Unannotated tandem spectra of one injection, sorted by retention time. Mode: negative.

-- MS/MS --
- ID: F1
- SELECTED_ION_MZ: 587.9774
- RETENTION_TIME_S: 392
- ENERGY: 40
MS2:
203.0871 100
202.0788 97
201.0714 54
527.9567 4
278.8730 4
219.0804 4
260.8594 4
526.5209 3
232.1367 3
88.0706 3

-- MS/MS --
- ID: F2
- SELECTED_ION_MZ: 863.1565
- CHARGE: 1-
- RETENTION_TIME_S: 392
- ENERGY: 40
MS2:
203.0869 100
202.0788 93
201.0718 44
689.0491 4
232.9537 3
268.9836 3
202.8083 3
89.1176 3
171.8427 3

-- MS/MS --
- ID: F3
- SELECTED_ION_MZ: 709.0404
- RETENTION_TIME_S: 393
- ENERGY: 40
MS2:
202.0788 100
203.0870 96
201.0714 48
96.9608 5
237.0290 3
392.6717 3

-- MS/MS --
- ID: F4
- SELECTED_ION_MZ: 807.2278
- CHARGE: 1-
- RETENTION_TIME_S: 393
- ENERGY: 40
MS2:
203.0869 100
202.0788 92
201.0712 52
52.9772 3
511.3883 3
334.2301 3

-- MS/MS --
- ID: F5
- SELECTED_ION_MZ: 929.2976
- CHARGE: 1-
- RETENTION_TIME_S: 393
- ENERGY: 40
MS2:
203.0871 100
202.0788 97
201.0715 56
179.0577 3
219.0836 3
59.0143 2
101.0246 2
103.0676 2
146.0725 2
190.8235 2

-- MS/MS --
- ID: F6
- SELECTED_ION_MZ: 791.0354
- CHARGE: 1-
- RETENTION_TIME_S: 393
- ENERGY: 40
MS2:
202.0788 100
203.0870 99
201.0715 49
219.0831 3
202.0531 3
236.0679 2
377.3079 2
77.9152 2
223.9888 2

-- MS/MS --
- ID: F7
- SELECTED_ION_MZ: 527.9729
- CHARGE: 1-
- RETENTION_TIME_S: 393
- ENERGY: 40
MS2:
203.0870 100
202.0788 94
201.0717 54
158.9257 4
78.9591 4
429.9967 3
202.1148 2
219.0798 2
56.9213 2
164.0522 2
68.0198 2
213.0804 1
334.9856 1

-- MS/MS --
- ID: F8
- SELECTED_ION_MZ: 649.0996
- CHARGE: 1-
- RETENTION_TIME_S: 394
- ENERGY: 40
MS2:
202.0788 100
203.0869 99
201.0712 59
342.0175 11
344.0328 11
649.1016 9
252.0395 5
183.0190 4
128.0360 4
310.0433 4
376.0045 3
219.0816 3
203.1225 2
201.0313 2

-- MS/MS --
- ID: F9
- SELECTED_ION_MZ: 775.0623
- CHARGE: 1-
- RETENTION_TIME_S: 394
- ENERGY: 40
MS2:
203.0872 100
202.0788 83
201.0716 53
219.0824 2
677.0860 2
201.0343 2
201.0955 2
175.8908 2
95.9278 1

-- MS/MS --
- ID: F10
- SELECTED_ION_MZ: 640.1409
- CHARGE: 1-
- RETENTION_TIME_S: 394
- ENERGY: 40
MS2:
203.0873 100
202.0788 99
201.0714 55
80.0411 2
225.0837 2
201.0295 2
142.8676 2
72.9542 2

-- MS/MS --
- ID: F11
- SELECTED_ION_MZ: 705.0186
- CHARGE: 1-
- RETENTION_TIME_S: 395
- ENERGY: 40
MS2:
203.0871 100
202.0788 96
201.0715 54
219.0830 2
399.9521 2
201.0958 2
58.9714 2

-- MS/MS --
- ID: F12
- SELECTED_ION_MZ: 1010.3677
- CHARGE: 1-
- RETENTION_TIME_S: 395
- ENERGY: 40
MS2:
203.0871 100
202.0788 95
201.0715 60
219.0829 3
202.9784 2
606.9098 2
292.2642 2
203.0334 2
454.3545 2

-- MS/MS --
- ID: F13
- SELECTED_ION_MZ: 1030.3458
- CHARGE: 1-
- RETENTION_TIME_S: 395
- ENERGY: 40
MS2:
203.0870 100
202.0788 89
201.0715 55
219.0835 3
544.2125 2
426.1599 2
201.0320 2
339.6747 2
600.5690 2
385.3560 1

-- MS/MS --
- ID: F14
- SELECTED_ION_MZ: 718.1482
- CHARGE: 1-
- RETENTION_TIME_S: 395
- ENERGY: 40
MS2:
203.0870 100
202.0788 96
201.0716 53
718.1487 3
202.0533 2
395.8676 2
201.0267 2
201.0305 2
453.4213 2
343.8282 2
440.7644 1
202.0581 1

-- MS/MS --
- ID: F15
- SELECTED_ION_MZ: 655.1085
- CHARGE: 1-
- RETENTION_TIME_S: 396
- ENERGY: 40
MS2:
203.0870 100
202.0788 95
201.0714 51
655.1033 6
306.0768 5
167.0454 3
201.0299 2
143.0461 2
128.0356 2
357.8463 2

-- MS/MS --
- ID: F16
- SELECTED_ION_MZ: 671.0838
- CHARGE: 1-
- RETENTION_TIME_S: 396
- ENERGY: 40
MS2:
203.0870 100
202.0788 93
201.0715 63
306.0757 5
219.0821 2
391.0253 2
468.7190 2
513.0870 2
359.3998 2
201.0238 2
202.9798 2
267.1261 2
259.2920 2

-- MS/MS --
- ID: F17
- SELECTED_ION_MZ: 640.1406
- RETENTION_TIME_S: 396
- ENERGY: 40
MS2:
203.0871 100
202.0788 95
201.0714 61
640.1414 6
219.0821 3
96.9604 3
202.9795 2
59.0139 2
503.6999 2
84.9907 2
245.2301 2
281.7174 2
433.2626 2
163.8767 1

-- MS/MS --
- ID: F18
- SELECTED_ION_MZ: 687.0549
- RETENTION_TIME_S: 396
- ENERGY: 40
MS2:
203.0871 100
202.0788 99
201.0716 53
219.0821 2
117.0030 1

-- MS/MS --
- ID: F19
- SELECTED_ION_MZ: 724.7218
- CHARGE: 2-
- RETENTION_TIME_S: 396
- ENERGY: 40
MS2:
203.0869 100
202.0788 97
201.0717 54
579.1716 4
78.9591 4
219.0824 2
202.9788 2
571.0718 2
271.4681 2
76.4280 2
67.3909 2
495.6318 2
91.9858 2
139.7623 2

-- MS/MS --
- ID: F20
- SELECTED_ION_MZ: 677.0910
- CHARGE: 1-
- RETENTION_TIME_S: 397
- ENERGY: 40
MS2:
203.0869 100
202.0788 90
201.0715 49
219.0817 2
202.9776 2
201.0955 2
202.0573 2
201.2575 2

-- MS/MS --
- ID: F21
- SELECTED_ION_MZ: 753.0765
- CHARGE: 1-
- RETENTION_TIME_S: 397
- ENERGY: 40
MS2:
203.0872 100
202.0788 88
201.0715 43
219.0825 3
202.0534 3
58.0079 2
416.7408 1

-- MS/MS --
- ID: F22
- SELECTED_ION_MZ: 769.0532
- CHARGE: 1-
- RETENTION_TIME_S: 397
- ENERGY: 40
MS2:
203.0871 100
202.0788 97
201.0716 54
549.4979 2
283.8804 2
646.4639 2
81.0221 2
86.0653 2
311.2232 2
95.9063 2
764.9622 2

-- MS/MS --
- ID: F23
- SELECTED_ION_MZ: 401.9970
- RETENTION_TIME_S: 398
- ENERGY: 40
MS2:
202.0788 100
203.0872 95
201.0717 52
78.9592 9
219.0811 3
96.9696 2
202.0282 2
202.0534 2
110.1257 2

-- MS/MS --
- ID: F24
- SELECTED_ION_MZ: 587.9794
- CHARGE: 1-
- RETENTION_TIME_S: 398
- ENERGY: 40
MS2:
203.0872 100
202.0788 94
201.0717 53
278.8727 6
527.9640 4
202.0537 2
76.9383 2
205.8910 2
103.0327 2
67.0897 2
58.9218 2

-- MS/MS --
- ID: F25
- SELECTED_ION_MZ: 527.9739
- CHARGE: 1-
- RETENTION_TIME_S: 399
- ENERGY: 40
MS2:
203.0867 100
202.0788 96
201.0708 48
78.9592 8
429.9926 7
158.9252 6
278.8718 4
114.0844 3
304.7864 3

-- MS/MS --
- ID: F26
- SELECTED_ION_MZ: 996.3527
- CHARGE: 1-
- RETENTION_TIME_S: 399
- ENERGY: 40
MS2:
203.0866 100
202.0788 92
201.0714 45
202.0558 6
227.9052 4

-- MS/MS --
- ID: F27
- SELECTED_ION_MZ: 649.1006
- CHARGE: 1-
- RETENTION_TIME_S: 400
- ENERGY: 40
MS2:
203.0872 100
202.0788 94
201.0717 51
344.0326 7
342.0163 6
128.0353 5
649.1042 3
573.2588 3
182.8073 3
112.9539 3
366.7686 3

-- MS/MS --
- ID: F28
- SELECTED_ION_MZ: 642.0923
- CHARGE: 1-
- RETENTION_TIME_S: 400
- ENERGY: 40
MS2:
203.0873 100
202.0788 90
201.0713 49
173.0258 4
503.5258 3

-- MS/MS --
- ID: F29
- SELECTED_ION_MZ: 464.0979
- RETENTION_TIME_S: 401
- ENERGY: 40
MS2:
202.0788 100
203.0869 98
201.0710 59
78.9593 8
306.0768 6
203.0507 4
268.0117 3
327.1627 3
60.0798 3

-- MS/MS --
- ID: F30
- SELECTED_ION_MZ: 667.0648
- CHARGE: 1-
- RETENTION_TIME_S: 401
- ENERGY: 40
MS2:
202.0788 100
203.0872 91
201.0716 54
201.0931 5
232.9538 4
77.1078 3
285.7100 3
617.5477 3
89.0928 3

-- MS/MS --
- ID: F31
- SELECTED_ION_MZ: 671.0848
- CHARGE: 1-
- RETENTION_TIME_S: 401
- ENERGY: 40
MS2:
203.0874 100
202.0788 97
201.0715 49
612.2815 4
560.0760 4
179.1656 4
334.3566 3

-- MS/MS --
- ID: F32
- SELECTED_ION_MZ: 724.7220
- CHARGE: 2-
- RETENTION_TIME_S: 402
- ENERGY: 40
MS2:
202.0788 100
203.0871 92
201.0716 46
78.9593 7
579.1769 6
52.4243 3
349.6732 3
99.6754 3
528.9781 3
102.6129 3
163.7480 3
646.0379 2

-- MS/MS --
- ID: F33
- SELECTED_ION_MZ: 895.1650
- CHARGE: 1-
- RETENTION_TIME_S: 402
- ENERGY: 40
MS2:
203.0872 100
202.0788 96
201.0714 45
78.9592 4
604.0710 4
202.1030 4
624.7455 4
95.8978 3
68.0839 3
658.1961 3
445.7020 3

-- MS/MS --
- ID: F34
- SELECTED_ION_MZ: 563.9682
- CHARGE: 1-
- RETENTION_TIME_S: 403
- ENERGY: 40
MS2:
202.0788 100
203.0873 96
201.0719 47
278.8720 8
503.9492 6
202.1028 5
78.9589 3
345.2099 3
230.8528 3
185.9620 3

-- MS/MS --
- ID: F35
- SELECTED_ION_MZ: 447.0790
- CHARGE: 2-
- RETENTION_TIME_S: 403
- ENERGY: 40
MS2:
203.0870 100
202.0788 91
201.0714 53
78.9594 12
201.0264 9
202.1031 5
139.9506 4
442.3749 3
467.0926 3
81.9576 3
159.4621 3
136.4407 3
183.8677 3
77.4171 3

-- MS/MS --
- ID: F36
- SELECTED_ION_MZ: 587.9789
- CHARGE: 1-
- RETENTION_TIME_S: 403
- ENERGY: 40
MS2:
203.0875 100
202.0788 97
201.0716 56
527.9614 7
278.8730 6
203.0516 4
545.9656 3
359.0683 3
68.0278 3
63.9311 3
261.8389 3

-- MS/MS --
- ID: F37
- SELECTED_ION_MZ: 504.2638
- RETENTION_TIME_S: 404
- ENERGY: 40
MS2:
203.0876 100
202.0788 99
201.0719 56
158.9256 39
78.9591 25
504.2672 15
405.9852 11
119.0174 6
436.1686 5
278.8751 4
233.2565 4
485.9500 4
154.1824 3

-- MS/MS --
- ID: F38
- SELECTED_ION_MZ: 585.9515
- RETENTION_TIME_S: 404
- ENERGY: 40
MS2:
202.0788 100
203.0872 90
201.0714 45
525.9353 8
300.8534 6
78.9593 4
108.8710 3
90.9161 3

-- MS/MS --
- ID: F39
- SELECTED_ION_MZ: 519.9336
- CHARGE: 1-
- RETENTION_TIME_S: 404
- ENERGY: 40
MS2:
203.0871 100
202.0788 96
201.0717 46
158.9263 14
78.9592 12
402.0144 4
116.9348 3

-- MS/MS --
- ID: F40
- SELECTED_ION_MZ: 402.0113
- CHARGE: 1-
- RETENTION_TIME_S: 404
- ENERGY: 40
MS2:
203.0870 100
202.0788 87
201.0714 44
78.9592 22
402.0103 7
158.9245 4
74.0270 3
346.8490 3

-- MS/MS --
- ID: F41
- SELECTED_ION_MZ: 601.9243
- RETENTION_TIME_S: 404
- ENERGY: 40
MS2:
202.0788 100
203.0872 86
201.0718 45
541.9038 7
316.8294 5
482.4398 3
279.3101 3

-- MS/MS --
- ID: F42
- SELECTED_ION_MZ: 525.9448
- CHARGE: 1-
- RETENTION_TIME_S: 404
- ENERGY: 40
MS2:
203.0871 100
202.0788 98
201.0717 52
78.9593 23
360.8776 4
368.6808 4
63.0310 3
438.2072 3

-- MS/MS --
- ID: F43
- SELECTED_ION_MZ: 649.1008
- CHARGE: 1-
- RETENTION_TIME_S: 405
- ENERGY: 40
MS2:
203.0868 100
202.0788 96
201.0715 42
154.9713 4
489.7213 4
486.7309 3
68.9386 3
635.5612 3
275.6956 3

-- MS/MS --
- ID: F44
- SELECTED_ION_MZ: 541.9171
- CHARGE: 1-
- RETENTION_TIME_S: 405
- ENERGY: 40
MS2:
202.0788 100
203.0870 92
201.0712 51
78.9592 26
423.9915 6
541.9156 5
405.9862 5
211.0020 5
322.0467 4
113.9236 4
201.0303 4
121.0977 4
316.8304 4
299.2023 4

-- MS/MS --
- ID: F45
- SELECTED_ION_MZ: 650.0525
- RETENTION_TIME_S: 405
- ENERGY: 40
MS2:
202.0788 100
203.0869 86
201.0720 38
278.8729 17
503.9483 17
260.8633 5
600.8361 4
485.9388 4
374.8887 4
291.9387 3
404.9055 3
202.0567 2

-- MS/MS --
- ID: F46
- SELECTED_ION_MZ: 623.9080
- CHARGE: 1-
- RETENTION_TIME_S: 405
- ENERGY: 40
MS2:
202.0788 100
203.0869 95
201.0715 56
78.9591 8
219.0846 4
356.8209 4
201.0255 4
387.9285 4
403.4902 4
221.9279 3

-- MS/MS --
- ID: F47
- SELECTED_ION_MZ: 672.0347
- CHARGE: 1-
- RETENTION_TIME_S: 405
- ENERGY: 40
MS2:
202.0788 100
203.0874 96
201.0713 56
300.8540 16
525.9308 14
198.9056 9
342.8657 4
203.0527 4
652.6794 4
571.5193 4
520.4829 4
494.9060 4
366.2744 3
78.9591 3

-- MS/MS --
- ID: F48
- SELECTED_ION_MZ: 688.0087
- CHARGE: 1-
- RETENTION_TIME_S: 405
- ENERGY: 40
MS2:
203.0869 100
202.0788 90
201.0708 47
198.9051 8
316.8305 7
541.9048 6
120.0351 3
100.1005 3
332.0691 3
93.9686 3

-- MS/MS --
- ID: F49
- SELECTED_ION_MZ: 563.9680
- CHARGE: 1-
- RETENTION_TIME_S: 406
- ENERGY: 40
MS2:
203.0870 100
202.0788 98
201.0716 46
280.8692 8
505.9478 8
78.9596 5
376.8933 4
555.2822 4
355.9488 3

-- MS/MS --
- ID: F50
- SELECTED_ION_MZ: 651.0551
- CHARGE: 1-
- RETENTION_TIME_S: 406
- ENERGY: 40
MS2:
203.0868 100
202.0788 94
201.0718 45
278.8710 6
504.9478 4
261.8617 3
303.0892 3
225.2830 3

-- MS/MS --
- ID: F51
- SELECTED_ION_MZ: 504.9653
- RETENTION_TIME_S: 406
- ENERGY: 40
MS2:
202.0788 100
203.0872 89
201.0712 43
78.9592 17
158.9252 15
504.9594 5
202.0577 3
402.8417 3
260.9091 3
73.8902 3

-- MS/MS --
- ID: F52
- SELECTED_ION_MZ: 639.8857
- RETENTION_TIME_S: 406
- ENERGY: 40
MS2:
202.0788 100
203.0867 95
201.0712 51
78.9591 4
541.9111 3
202.0534 3
92.9597 3

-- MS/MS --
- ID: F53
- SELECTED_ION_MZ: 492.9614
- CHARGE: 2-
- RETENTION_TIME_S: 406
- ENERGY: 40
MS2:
203.0872 100
202.0788 99
201.0713 57
78.9595 10
278.8718 4
606.8994 3
223.0526 3
549.5137 3
203.0520 3
208.2301 3
165.8175 3
676.9288 3
172.7813 3
72.2628 3

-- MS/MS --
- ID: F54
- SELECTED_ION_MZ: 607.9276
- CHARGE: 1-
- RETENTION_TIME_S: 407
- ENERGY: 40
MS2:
203.0871 100
202.0788 95
201.0716 48
78.9593 4
340.8458 4
527.9606 3
76.9292 3
81.9017 3
204.0033 3
235.7402 3

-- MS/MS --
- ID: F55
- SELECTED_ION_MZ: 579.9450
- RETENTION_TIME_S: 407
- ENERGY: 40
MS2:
202.0788 100
203.0871 98
201.0713 53
78.9593 6
519.9264 5
276.8403 4
201.0242 4
168.1517 3
224.1530 3
465.9312 3
200.1042 3
145.9997 3
360.3121 3

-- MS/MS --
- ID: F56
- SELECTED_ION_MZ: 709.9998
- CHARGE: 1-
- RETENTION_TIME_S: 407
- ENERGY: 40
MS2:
202.0788 100
203.0868 96
201.0717 37
78.9590 8
202.1028 5
201.0266 4
704.2960 3
76.9149 3
236.8194 3
133.0348 3
313.0317 3

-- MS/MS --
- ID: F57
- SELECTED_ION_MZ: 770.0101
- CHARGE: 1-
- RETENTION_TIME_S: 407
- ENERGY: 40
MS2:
203.0872 100
202.0788 92
201.0717 52
167.9118 3
176.2095 3
343.2246 3
202.0588 3
71.0316 3

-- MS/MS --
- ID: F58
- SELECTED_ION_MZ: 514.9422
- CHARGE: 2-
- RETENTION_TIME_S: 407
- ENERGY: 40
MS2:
202.0788 100
203.0868 96
201.0711 49
78.9593 9
202.0559 6
355.4607 3
88.0051 3
156.4275 3
813.9539 3
56.9576 3
272.3430 3
133.5343 3
207.2059 3
164.7282 3

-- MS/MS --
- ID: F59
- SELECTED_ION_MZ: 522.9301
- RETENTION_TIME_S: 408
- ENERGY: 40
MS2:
202.0788 100
203.0871 97
201.0714 45
78.9594 7
158.9252 3
203.0530 3
202.9783 3
272.1055 3
288.2202 3
347.0037 3
188.7772 3
312.8123 3

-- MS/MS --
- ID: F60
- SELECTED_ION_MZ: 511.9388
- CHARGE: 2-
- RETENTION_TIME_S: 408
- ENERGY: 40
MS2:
202.0788 100
203.0868 95
201.0713 44
78.9593 5
219.0809 3
50.5968 3
117.0209 3
366.2107 3
72.8505 3

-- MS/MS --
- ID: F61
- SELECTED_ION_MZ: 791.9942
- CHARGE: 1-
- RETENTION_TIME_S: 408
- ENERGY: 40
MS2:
202.0788 100
203.0872 95
201.0711 48
645.8781 3
373.3553 3
75.9682 2
80.0973 2
249.1072 2

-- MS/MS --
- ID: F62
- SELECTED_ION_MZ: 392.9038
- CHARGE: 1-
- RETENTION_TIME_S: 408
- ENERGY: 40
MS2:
202.0788 100
203.0869 85
201.0716 44
278.8716 17
78.9591 3
116.9292 3
203.8682 3
392.9061 3

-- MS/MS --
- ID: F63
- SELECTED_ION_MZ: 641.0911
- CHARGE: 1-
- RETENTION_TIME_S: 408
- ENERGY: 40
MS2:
203.0871 100
202.0788 99
201.0716 46
606.9190 3
233.8456 3

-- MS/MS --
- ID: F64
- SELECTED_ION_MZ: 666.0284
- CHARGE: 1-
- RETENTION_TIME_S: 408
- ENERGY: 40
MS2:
202.0788 100
203.0869 98
201.0715 49
202.1030 6
519.9255 5
276.8413 4
577.3525 3
530.6146 3
77.0565 3

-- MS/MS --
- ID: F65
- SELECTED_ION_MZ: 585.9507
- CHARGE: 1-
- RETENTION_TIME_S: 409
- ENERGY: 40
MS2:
202.0788 100
203.0872 94
201.0715 54
527.9474 4
202.0534 3
278.8713 3
203.0537 2
219.0822 2
80.9508 2
154.8225 2
285.1153 2

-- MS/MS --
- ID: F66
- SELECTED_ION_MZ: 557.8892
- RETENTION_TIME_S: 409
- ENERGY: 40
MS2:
203.0871 100
202.0788 100
201.0713 55
78.9592 4
219.0820 4
201.0219 2
145.0982 2
120.0562 2

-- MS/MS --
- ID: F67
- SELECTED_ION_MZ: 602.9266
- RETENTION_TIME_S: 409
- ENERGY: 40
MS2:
203.0870 100
202.0788 100
201.0716 48
85.9197 2
219.0826 2
531.3408 2
105.1095 2
93.0305 2
203.0252 2

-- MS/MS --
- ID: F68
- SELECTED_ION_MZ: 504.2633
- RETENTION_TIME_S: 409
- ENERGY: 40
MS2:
202.0788 100
203.0871 99
201.0714 50
158.9254 36
78.9591 28
405.9810 8
504.2638 8
294.9412 5
278.8734 5
384.0016 4
60.9893 2
291.9081 2
180.9075 2
201.0355 2

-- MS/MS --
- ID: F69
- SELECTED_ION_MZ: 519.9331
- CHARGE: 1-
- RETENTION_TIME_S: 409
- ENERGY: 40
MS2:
203.0870 100
202.0788 93
201.0714 45
158.9256 13
78.9590 13
402.0124 5
110.0364 3
421.9536 2
65.0724 2
178.1414 2

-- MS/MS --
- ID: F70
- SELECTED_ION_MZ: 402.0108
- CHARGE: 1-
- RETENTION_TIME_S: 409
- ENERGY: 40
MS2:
202.0788 100
203.0870 98
201.0714 53
78.9591 16
402.0105 5
158.9258 5
203.0340 2
201.0331 2
382.2953 2
110.0363 2
116.1191 2
77.0901 2

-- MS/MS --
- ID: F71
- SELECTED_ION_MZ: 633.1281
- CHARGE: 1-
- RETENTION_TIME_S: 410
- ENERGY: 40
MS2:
202.0788 100
203.0871 91
201.0715 51
241.0314 3
219.0827 3
168.1048 2
556.8934 2
201.0308 2
100.9104 2
191.9381 2

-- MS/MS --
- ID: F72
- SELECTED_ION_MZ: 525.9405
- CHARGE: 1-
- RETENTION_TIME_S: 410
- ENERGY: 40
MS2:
203.0873 100
202.0788 90
201.0713 50
78.9592 13
405.9862 3
525.9366 3
144.9337 2
300.8521 2
109.9337 2
200.8945 2
383.7295 2

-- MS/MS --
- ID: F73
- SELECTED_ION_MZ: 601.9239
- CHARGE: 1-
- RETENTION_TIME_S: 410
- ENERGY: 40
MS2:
202.0788 100
203.0871 98
201.0714 53
219.0827 4
78.9594 2
378.9186 2
127.8326 2
404.7025 2
451.1516 2

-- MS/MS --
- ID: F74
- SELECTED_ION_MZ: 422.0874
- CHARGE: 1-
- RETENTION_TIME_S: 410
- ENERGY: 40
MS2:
202.0788 100
203.0871 99
201.0716 50
143.0463 4
115.0037 4
306.0779 3
219.0823 2
203.0534 2
309.6986 2
201.0353 2
300.0811 2
328.2388 2

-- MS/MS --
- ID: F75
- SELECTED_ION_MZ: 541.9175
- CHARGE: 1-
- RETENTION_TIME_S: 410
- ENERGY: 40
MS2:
203.0872 100
202.0788 91
201.0716 48
78.9594 6
219.0824 2
299.7707 2
229.8540 2
91.9402 2

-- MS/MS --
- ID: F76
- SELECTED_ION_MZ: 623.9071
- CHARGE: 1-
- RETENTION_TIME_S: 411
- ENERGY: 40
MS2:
202.0788 100
203.0871 98
201.0712 56
78.9592 4
219.0820 4
83.9124 2
167.8274 2

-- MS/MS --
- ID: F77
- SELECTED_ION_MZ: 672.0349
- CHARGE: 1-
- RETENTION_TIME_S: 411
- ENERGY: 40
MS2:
202.0788 100
203.0873 96
201.0716 46
525.9280 7
300.8536 4

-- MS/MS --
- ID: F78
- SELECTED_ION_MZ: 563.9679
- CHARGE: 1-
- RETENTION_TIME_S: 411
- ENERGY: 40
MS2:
202.0788 100
203.0870 91
201.0716 51
503.9446 14
278.8718 14
260.8609 5
521.9618 4
78.9592 4
198.9043 3
524.1337 3

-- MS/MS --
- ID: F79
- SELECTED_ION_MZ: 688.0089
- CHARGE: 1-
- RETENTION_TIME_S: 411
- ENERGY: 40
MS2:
202.0788 100
203.0874 98
201.0715 54
541.8993 4
525.4714 3

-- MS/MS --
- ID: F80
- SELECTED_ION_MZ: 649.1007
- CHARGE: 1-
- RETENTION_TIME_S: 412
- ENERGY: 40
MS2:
202.0788 100
203.0868 98
201.0713 47
278.8731 6
203.0517 4
503.9426 3
201.0305 3
309.0416 3
86.9249 3
100.9669 3

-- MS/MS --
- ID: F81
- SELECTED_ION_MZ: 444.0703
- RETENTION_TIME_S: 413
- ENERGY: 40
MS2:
203.0871 100
202.0788 95
201.0713 51
328.0607 5
201.0930 4
335.1237 3
368.7643 3
250.1167 3
107.0161 3
421.8548 3

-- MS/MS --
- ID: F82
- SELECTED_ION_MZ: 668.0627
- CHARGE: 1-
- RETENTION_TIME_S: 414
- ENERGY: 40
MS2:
202.0788 100
203.0870 99
201.0715 49
233.9519 3
219.0806 2
606.9308 2
613.6777 2
202.0534 2
362.9931 2
220.8717 2

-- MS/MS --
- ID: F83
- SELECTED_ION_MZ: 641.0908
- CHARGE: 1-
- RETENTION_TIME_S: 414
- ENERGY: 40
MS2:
203.0869 100
202.0788 92
201.0716 50
201.0262 2
394.4203 2

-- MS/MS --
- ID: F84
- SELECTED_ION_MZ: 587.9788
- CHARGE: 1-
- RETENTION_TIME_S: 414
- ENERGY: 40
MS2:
202.0788 100
203.0869 98
201.0714 52
527.9542 4
278.8729 3
219.0801 2
201.0230 2
271.2608 2
155.0959 2
58.0174 2
67.0240 2
167.1978 1

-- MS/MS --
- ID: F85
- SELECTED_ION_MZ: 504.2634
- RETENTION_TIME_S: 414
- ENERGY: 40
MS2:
202.0788 100
203.0872 100
201.0715 60
504.2648 5
78.9593 5
158.9264 5
405.9794 3
214.1817 2
371.0856 2
201.0246 2
361.1308 2
219.2795 2
311.9489 2

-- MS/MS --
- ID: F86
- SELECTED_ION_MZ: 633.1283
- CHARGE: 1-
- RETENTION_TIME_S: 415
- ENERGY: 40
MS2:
203.0871 100
202.0788 89
201.0717 42
202.0537 3
219.0823 2
561.7731 2
289.1682 2
202.0279 2
198.2387 2
201.0245 1
243.8936 1

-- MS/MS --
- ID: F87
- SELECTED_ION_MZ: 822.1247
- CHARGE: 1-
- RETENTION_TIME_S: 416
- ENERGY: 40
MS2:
203.0869 100
202.0788 96
201.0715 50
219.0805 2
202.0533 2
766.6688 2
201.0336 2
84.9328 2
710.7509 1

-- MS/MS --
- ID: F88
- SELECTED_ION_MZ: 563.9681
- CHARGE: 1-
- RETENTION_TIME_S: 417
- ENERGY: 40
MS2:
202.0788 100
203.0873 98
201.0716 55
503.9493 3
278.8714 3
219.0823 3
167.1980 2
84.0760 2

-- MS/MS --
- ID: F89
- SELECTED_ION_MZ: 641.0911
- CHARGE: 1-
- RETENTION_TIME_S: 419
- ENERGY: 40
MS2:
202.0788 100
203.0870 95
201.0715 52
201.0219 3
219.0826 2
202.0284 2
206.8498 2
220.7726 2
203.0320 2
114.1089 2

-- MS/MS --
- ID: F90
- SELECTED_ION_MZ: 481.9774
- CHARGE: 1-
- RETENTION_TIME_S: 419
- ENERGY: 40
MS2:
203.0869 100
202.0788 89
201.0714 46
158.9253 13
78.9593 7
202.1031 4
219.0817 2
481.9763 2
99.9487 2
469.0274 2

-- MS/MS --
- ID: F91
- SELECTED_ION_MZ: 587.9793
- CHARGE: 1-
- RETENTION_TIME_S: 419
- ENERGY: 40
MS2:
203.0871 100
202.0788 99
201.0716 49
527.9595 4
278.8715 3
545.9857 2
514.2203 2
81.0417 2
201.0320 2
59.9598 2
219.0846 2
202.0579 2

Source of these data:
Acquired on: Thermo Orbitrap Exploris 120
Run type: pooled QC
Sample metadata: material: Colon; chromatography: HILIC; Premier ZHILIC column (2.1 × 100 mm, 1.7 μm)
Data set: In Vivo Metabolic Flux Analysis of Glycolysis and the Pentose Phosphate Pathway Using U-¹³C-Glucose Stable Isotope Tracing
